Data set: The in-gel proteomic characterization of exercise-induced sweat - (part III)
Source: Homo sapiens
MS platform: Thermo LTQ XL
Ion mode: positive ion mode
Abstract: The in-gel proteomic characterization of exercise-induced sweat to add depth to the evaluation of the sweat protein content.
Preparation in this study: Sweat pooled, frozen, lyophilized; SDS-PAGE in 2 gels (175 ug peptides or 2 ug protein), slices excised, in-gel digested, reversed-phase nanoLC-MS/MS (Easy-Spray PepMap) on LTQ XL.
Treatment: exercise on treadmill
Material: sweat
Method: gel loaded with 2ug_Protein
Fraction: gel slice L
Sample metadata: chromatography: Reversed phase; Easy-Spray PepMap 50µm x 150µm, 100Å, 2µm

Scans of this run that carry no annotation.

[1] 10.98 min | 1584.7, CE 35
840.7 18
1043.1 26
1229.0 44
1317.5 46
1375.9 50
1377.1 56
1394.4 138
1396.7 240
1398.8 49
1412.5 48
1413.7 64
1424.7 36
1433.6 17
1452.4 22
1469.4 156
1488.5 88
1489.8 330
1490.7 999
1491.6 65
1508.0 127
1509.0 34
1524.8 20

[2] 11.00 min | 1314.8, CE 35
772.0 30
961.1 33
978.9 80
1029.6 42
1031.1 33
1031.8 72
1033.4 21
1050.8 24
1054.0 94
1055.1 53
1068.7 76
1085.7 77
1124.9 69
1125.7 34
1126.9 338
1143.8 36
1144.8 128
1148.7 69
1160.6 19
1166.0 35
1166.9 46
1170.8 38
1219.1 144
1220.0 782
1220.9 999
1237.2 54
1238.6 265
1239.6 79
1240.3 49
1253.8 39
1255.6 61
1267.9 22
1269.3 30
1292.9 55
1294.9 43
1296.9 19

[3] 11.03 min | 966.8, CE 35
541.0 19
636.0 13
685.0 27
706.8 13
741.0 20
742.8 35
758.8 24
778.6 67
797.3 22
800.9 12
834.6 48
836.9 45
852.6 91
854.9 146
872.3 287
872.9 999
890.8 99
908.9 24
930.8 95
939.0 29
946.5 41
948.9 120

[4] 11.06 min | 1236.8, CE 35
725.2 41
882.8 45
902.9 38
918.4 22
922.7 56
933.0 30
952.9 32
975.4 57
976.7 71
989.0 36
991.0 293
995.0 48
1009.0 118
1013.0 34
1026.9 44
1028.7 46
1048.5 331
1049.2 125
1066.5 287
1071.1 39
1086.8 231
1098.8 53
1102.4 40
1104.8 102
1106.8 30
1121.3 48
1122.6 255
1142.1 538
1142.8 999
1160.7 170
1162.0 65
1163.7 115
1169.6 70
1178.4 88
1195.4 33
1216.9 73

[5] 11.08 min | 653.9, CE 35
240.9 76
417.1 123
445.9 128
467.0 146
485.3 83
487.1 78
523.1 205
539.2 117
540.0 999
556.0 142
556.8 71
557.5 67
559.0 394
559.9 148
566.6 53
578.0 34
581.4 72
589.0 80
598.7 105
634.9 55
635.8 90
639.3 40

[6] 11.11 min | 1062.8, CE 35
708.6 11
726.9 14
780.8 11
802.4 30
820.8 21
836.8 25
839.0 12
874.7 220
875.3 24
892.9 29
896.8 34
914.9 25
930.4 70
947.4 15
948.7 31
966.6 26
967.6 47
968.9 999
977.5 13
984.7 12
985.9 59
986.8 113

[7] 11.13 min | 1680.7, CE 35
1310.6 88
1341.2 78
1418.1 100
1419.6 75
1420.9 376
1433.5 101
1471.8 202
1491.9 330
1492.6 43
1514.7 174
1543.8 160
1544.8 116
1565.6 60
1568.9 215
1584.6 102
1585.4 999
1586.6 458
1602.5 102
1603.7 116

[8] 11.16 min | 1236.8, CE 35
757.0 67
807.2 65
811.1 64
882.2 62
884.9 47
899.2 33
916.7 54
976.6 58
990.8 308
992.6 100
994.4 84
1009.0 86
1010.7 100
1049.0 147
1050.7 43
1059.0 98
1071.0 39
1084.5 52
1086.7 228
1104.4 255
1106.7 93
1117.3 86
1120.5 74
1121.9 125
1124.9 38
1142.1 490
1142.8 999
1153.0 32
1160.6 191
1161.3 62
1176.6 52
1178.5 49
1206.8 49
1216.7 62
1219.0 58
1236.6 156

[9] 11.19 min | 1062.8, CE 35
742.8 25
761.0 12
802.9 61
820.8 28
836.6 13
854.5 13
874.2 40
874.9 288
892.9 31
930.5 49
948.9 65
966.6 24
967.9 128
968.9 999
985.0 40
986.4 54
987.0 125
988.2 11
1044.7 18

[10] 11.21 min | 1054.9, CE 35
700.9 20
719.1 15
794.8 83
812.5 23
866.0 12
866.8 98
884.9 54
888.9 30
917.3 18
939.9 27
941.0 23
960.3 147
961.0 999
977.3 13
978.8 496
979.8 27
996.6 26

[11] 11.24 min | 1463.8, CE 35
961.7 25
1047.1 51
1195.9 47
1202.2 69
1203.2 19
1203.8 35
1234.6 68
1237.0 62
1274.7 322
1277.0 19
1291.7 70
1292.4 109
1293.5 50
1327.1 66
1348.2 102
1349.6 37
1367.6 103
1368.8 999
1369.9 177
1373.3 24
1380.8 57
1384.7 17
1387.3 128
1412.3 72

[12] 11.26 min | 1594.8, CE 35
1240.4 590
1386.8 64
1405.2 68
1407.0 490
1434.4 67
1459.0 187
1479.6 395
1480.9 213
1500.8 999
1505.5 109
1509.1 151
1516.5 84
1518.8 138
1519.7 193
